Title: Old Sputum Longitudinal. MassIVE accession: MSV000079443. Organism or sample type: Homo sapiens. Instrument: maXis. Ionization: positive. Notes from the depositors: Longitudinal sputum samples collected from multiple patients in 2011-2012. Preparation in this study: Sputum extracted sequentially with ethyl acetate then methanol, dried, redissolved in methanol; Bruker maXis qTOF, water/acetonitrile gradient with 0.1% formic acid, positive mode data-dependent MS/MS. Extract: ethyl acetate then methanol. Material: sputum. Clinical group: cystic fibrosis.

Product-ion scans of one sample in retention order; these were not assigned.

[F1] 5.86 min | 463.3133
108.957[0.983],
252.085[0.932],
268.925[0.932],
315.329[0.949],
341.265[1.000],
349.056[0.881],
351.066[0.831],
356.353[0.848],
379.132[0.831],
437.126[0.865]

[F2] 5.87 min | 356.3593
92.057[0.436],
102.086[1.000],
106.079[0.982],
201.959[0.454],
237.920[0.473],
322.149[0.600],
334.077[0.573],
338.338[1.000],
340.354[0.982],
354.329[0.700]

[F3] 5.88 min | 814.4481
60.950[0.178],
129.985[0.194],
159.002[0.181],
182.192[0.184],
184.070[1.000],
207.994[0.222],
313.177[0.266],
399.212[0.819],
400.212[0.359],
437.192[0.513]

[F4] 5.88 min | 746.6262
146.980[0.183],
184.068[1.000],
185.074[0.172],
331.221[0.169],
368.240[0.149],
383.868[0.155],
395.897[0.143],
450.892[0.143],
462.264[0.152],
538.830[0.169]

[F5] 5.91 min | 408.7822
124.992[0.353],
155.083[0.484],
265.258[0.443],
312.893[0.385],
339.219[1.000],
344.274[0.353],
355.213[0.385],
370.102[0.402],
391.094[0.394],
407.243[0.426]

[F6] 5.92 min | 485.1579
142.930[0.422],
161.089[0.520],
291.226[0.431],
297.764[0.451],
342.305[1.000],
345.882[0.579],
359.236[0.412],
369.907[0.588],
381.157[0.510],
471.153[0.412]

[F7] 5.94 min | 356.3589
102.084[0.314],
106.077[0.570],
158.153[0.384],
211.030[0.291],
234.929[0.343],
241.988[0.320],
305.230[0.302],
320.295[0.296],
338.338[1.000],
354.331[0.744]

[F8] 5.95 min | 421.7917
155.006[0.359],
224.114[0.314],
302.064[0.314],
305.160[0.359],
338.188[0.327],
357.228[0.570],
357.365[0.340],
416.226[0.321],
419.273[1.000],
420.282[0.333]

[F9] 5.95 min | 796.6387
153.083[0.269],
184.067[1.000],
378.324[0.251],
380.347[0.273],
385.199[0.211],
422.359[0.233],
437.192[0.493],
438.193[0.211],
647.244[0.211],
782.571[0.215]

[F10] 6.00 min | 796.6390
63.081[0.166],
184.068[1.000],
185.074[0.166],
396.342[0.245],
421.339[0.157],
437.192[0.230],
439.199[0.175],
614.155[0.157],
661.176[0.216],
775.112[0.149]

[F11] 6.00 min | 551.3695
159.000[1.000],
163.100[0.518],
164.003[0.444],
301.290[0.657],
334.019[0.444],
339.290[0.500],
383.136[0.491],
410.832[0.537],
420.184[0.454],
505.215[0.444]

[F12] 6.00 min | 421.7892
135.116[0.532],
325.137[0.651],
339.221[0.835],
340.225[0.542],
367.149[0.514],
411.232[0.542],
419.182[0.542],
419.274[1.000],
419.385[0.587],
420.275[0.688]
